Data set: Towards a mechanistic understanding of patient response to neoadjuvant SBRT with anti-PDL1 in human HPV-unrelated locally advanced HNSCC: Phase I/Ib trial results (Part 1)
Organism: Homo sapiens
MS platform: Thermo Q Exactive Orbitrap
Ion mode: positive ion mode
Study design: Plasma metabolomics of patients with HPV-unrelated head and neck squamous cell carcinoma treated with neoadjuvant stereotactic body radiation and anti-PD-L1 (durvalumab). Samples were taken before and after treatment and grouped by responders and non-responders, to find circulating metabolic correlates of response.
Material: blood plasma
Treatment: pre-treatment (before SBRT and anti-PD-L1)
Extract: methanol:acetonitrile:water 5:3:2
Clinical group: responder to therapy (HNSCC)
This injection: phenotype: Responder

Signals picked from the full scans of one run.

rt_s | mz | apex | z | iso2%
35 | 120.981 | 1.2e6 | - | -
35 | 82.023 | 1.1e6 | - | -
35 | 92.523 | 1.0e6 | - | -
35 | 208.039 | 9.6e5 | - | -
35 | 162.007 | 8.9e5 | - | -
35 | 232.928 | 8.3e5 | - | -
35 | 102.533 | 7.9e5 | - | -
35 | 79.520 | 6.3e5 | - | -
35 | 296.970 | 6.0e5 | - | -
35 | 104.524 | 5.6e5 | - | -
35 | 554.853 | 5.2e5 | - | -
35 | 273.954 | 5.0e5 | - | -
35 | 622.840 | 4.6e5 | - | -
35 | 214.917 | 4.3e5 | - | -
35 | 70.515 | 3.9e5 | - | -
35 | 171.006 | 3.8e5 | - | -
35 | 81.015 | 3.7e5 | - | -
35 | 93.016 | 3.5e5 | - | -
35 | 103.032 | 3.4e5 | - | -
35 | 690.827 | 3.3e5 | - | -
35 | 250.938 | 3.2e5 | - | -
35 | 91.524 | 3.1e5 | - | -
36 | 111.039 | 9.7e6 | - | -
36 | 99.532 | 8.9e6 | - | -
36 | 288.922 | 5.2e6 | 1 | 5
36 | 220.934 | 4.7e6 | 1 | -
36 | 88.024 | 4.1e6 | - | -
36 | 304.895 | 3.9e6 | 1 | 7
36 | 440.870 | 1.6e6 | - | -
36 | 424.895 | 1.6e6 | - | -
36 | 356.909 | 1.6e6 | - | -
36 | 152.947 | 1.5e6 | - | -
36 | 193.973 | 1.5e6 | - | -
36 | 320.869 | 1.3e6 | - | -
36 | 372.883 | 1.2e6 | - | -
36 | 350.892 | 1.2e6 | - | -
36 | 492.883 | 1.1e6 | - | -
36 | 282.905 | 9.8e5 | - | -
36 | 418.879 | 9.7e5 | - | -
36 | 111.541 | 9.2e5 | - | -
36 | 170.957 | 9.0e5 | - | -
36 | 560.870 | 8.4e5 | - | -
36 | 486.866 | 8.1e5 | - | -
36 | 236.908 | 6.6e5 | - | -
36 | 628.857 | 6.5e5 | - | -
36 | 712.819 | 5.2e5 | - | -
36 | 434.853 | 4.8e5 | - | -
36 | 323.931 | 4.2e5 | - | -
36 | 366.866 | 4.0e5 | - | -
36 | 83.518 | 3.9e5 | - | -
36 | 706.801 | 3.8e5 | - | -
36 | 502.840 | 3.7e5 | - | -
36 | 570.828 | 3.0e5 | - | -
36 | 508.857 | 1.2e6 | - | -
36 | 576.844 | 8.4e5 | - | -
36 | 644.832 | 7.3e5 | - | -
36 | 456.844 | 6.6e5 | - | -
36 | 524.831 | 6.1e5 | - | -
36 | 728.793 | 4.7e5 | - | -
36 | 592.819 | 4.6e5 | - | -
36 | 660.806 | 4.5e5 | - | -
36 | 388.857 | 4.4e5 | - | -
36 | 780.806 | 4.1e5 | - | -
36 | 848.793 | 3.9e5 | - | -
36 | 696.844 | 3.6e5 | - | -
36 | 864.767 | 3.2e5 | - | -
36 | 177.061 | 5.9e5 | - | -
37 | 242.925 | 2.9e7 | 1 | 7
37 | 226.951 | 2.6e7 | 1 | 1
37 | 90.977 | 2.0e7 | 1 | -
37 | 158.964 | 9.2e6 | 1 | -
37 | 378.900 | 5.6e6 | 1 | 8
37 | 446.887 | 5.4e6 | 1 | 8
37 | 462.861 | 4.2e6 | 1 | 15
37 | 394.874 | 4.1e6 | 1 | 15
37 | 362.926 | 3.5e6 | 1 | -
37 | 310.912 | 3.4e6 | 1 | 6
37 | 430.913 | 3.3e6 | 1 | -
37 | 514.874 | 3.1e6 | 1 | 7
37 | 326.886 | 2.5e6 | 1 | 16
37 | 582.862 | 2.4e6 | 1 | -
37 | 530.848 | 2.4e6 | 1 | 16
37 | 598.835 | 2.1e6 | 1 | 17
37 | 498.900 | 1.9e6 | 1 | -
37 | 478.835 | 1.8e6 | - | -
37 | 294.938 | 1.7e6 | - | -
37 | 650.849 | 1.7e6 | 1 | -
37 | 666.823 | 1.6e6 | 1 | 16
37 | 734.810 | 1.4e6 | 1 | 16
37 | 718.836 | 1.4e6 | - | -
37 | 566.888 | 1.3e6 | - | -
37 | 682.797 | 1.2e6 | - | -
37 | 546.822 | 1.2e6 | - | -
37 | 614.809 | 1.1e6 | - | -
37 | 750.784 | 1.0e6 | 1 | 26
37 | 802.797 | 1.0e6 | 1 | 20
37 | 786.823 | 9.4e5 | - | -
37 | 818.771 | 9.1e5 | 1 | 19
37 | 634.875 | 8.8e5 | - | -
37 | 870.784 | 7.8e5 | 1 | 17
37 | 191.076 | 7.1e5 | - | -
37 | 702.862 | 6.9e5 | - | -
37 | 886.758 | 6.0e5 | - | -
37 | 854.810 | 5.6e5 | - | -
37 | 938.772 | 4.8e5 | - | -
37 | 766.758 | 4.6e5 | - | -
37 | 834.745 | 4.6e5 | - | -
37 | 770.849 | 4.5e5 | - | -
37 | 562.796 | 4.5e5 | - | -
37 | 176.936 | 4.5e5 | - | -
37 | 270.977 | 4.5e5 | - | -
37 | 698.771 | 4.5e5 | - | -
37 | 630.784 | 4.4e5 | - | -
37 | 286.951 | 4.3e5 | - | -
37 | 185.042 | 4.1e5 | - | -
37 | 954.746 | 3.7e5 | - | -
37 | 922.798 | 3.6e5 | - | -
37 | 480.833 | 3.5e5 | - | -
37 | 178.058 | 3.4e5 | - | -
37 | 132.003 | 3.2e5 | - | -
37 | 193.035 | 3.0e5 | - | -
37 | 258.899 | 1.3e7 | 1 | 14
37 | 106.951 | 6.7e6 | - | -
37 | 174.938 | 5.6e6 | - | -
37 | 274.873 | 4.1e6 | 1 | 23
37 | 190.912 | 3.2e6 | - | -
37 | 410.847 | 1.5e6 | - | -
37 | 342.860 | 8.3e5 | - | -
37 | 189.159 | 6.6e5 | - | -
37 | 207.050 | 3.7e5 | - | -
37 | 412.845 | 3.3e5 | - | -
37 | 426.821 | 3.2e5 | - | -
37 | 776.792 | 3.2e5 | - | -
37 | 122.925 | 1.6e7 | 1 | 15
37 | 436.858 | 1.3e6 | - | -
37 | 368.871 | 1.2e6 | - | -
37 | 452.832 | 1.1e6 | - | -
37 | 384.845 | 9.0e5 | - | -
37 | 520.820 | 8.4e5 | - | -
37 | 504.845 | 8.2e5 | - | -
37 | 420.884 | 7.5e5 | - | -
37 | 588.807 | 7.1e5 | - | -
37 | 161.128 | 6.7e5 | - | -
37 | 206.886 | 6.6e5 | - | -
37 | 656.793 | 5.7e5 | - | -
37 | 108.949 | 5.7e5 | - | -
37 | 640.820 | 5.0e5 | - | -
37 | 724.780 | 4.9e5 | - | -
37 | 84.912 | 4.7e5 | - | -
37 | 192.910 | 4.4e5 | - | -
37 | 792.767 | 3.9e5 | - | -
37 | 708.805 | 3.8e5 | - | -
37 | 290.847 | 3.5e5 | - | -
37 | 649.123 | 3.5e5 | - | -
37 | 271.951 | 3.5e5 | - | -
38 | 112.896 | 5.9e6 | - | -
38 | 232.896 | 5.7e6 | - | -
38 | 248.870 | 3.9e6 | - | -
38 | 216.922 | 3.8e6 | - | -
38 | 200.068 | 3.6e6 | 1 | -
38 | 234.894 | 2.2e6 | - | -
38 | 264.844 | 2.0e6 | - | -
38 | 250.868 | 1.7e6 | - | -
38 | 114.893 | 1.7e6 | - | -
38 | 134.019 | 1.6e6 | - | -
38 | 218.920 | 1.2e6 | - | -
38 | 266.842 | 1.0e6 | - | -
38 | 149.993 | 9.7e5 | - | -
38 | 285.967 | 7.8e5 | - | -
38 | 296.066 | 7.2e5 | - | -
38 | 352.897 | 6.5e5 | - | -
38 | 269.993 | 5.2e5 | - | -
38 | 342.989 | 5.0e5 | - | -
38 | 222.988 | 4.9e5 | - | -
38 | 120.003 | 4.3e5 | - | -
38 | 300.884 | 4.3e5 | - | -
38 | 165.988 | 4.3e5 | - | -
38 | 327.015 | 4.1e5 | - | -
38 | 165.967 | 4.0e5 | - | -
38 | 170.092 | 3.6e5 | - | -
38 | 116.891 | 3.0e5 | - | -
38 | 162.112 | 9.7e7 | 1 | 1
38 | 104.107 | 3.3e7 | 1 | -
38 | 90.056 | 1.1e7 | 1 | -
38 | 184.094 | 6.8e6 | 1 | -
38 | 191.040 | 3.5e6 | 1 | -
38 | 96.922 | 3.3e6 | - | -
38 | 169.058 | 3.0e6 | 1 | -
38 | 207.014 | 2.3e6 | 1 | 7
38 | 152.022 | 1.7e6 | - | -
38 | 203.150 | 1.6e6 | - | -
38 | 164.029 | 1.4e6 | - | -
38 | 169.986 | 1.2e6 | - | -
38 | 148.004 | 1.1e6 | - | -
38 | 82.946 | 1.0e6 | - | -
38 | 98.919 | 9.8e5 | - | -
38 | 280.092 | 8.6e5 | - | -
38 | 180.003 | 8.2e5 | - | -
38 | 185.960 | 7.3e5 | - | -
38 | 150.014 | 6.9e5 | - | -
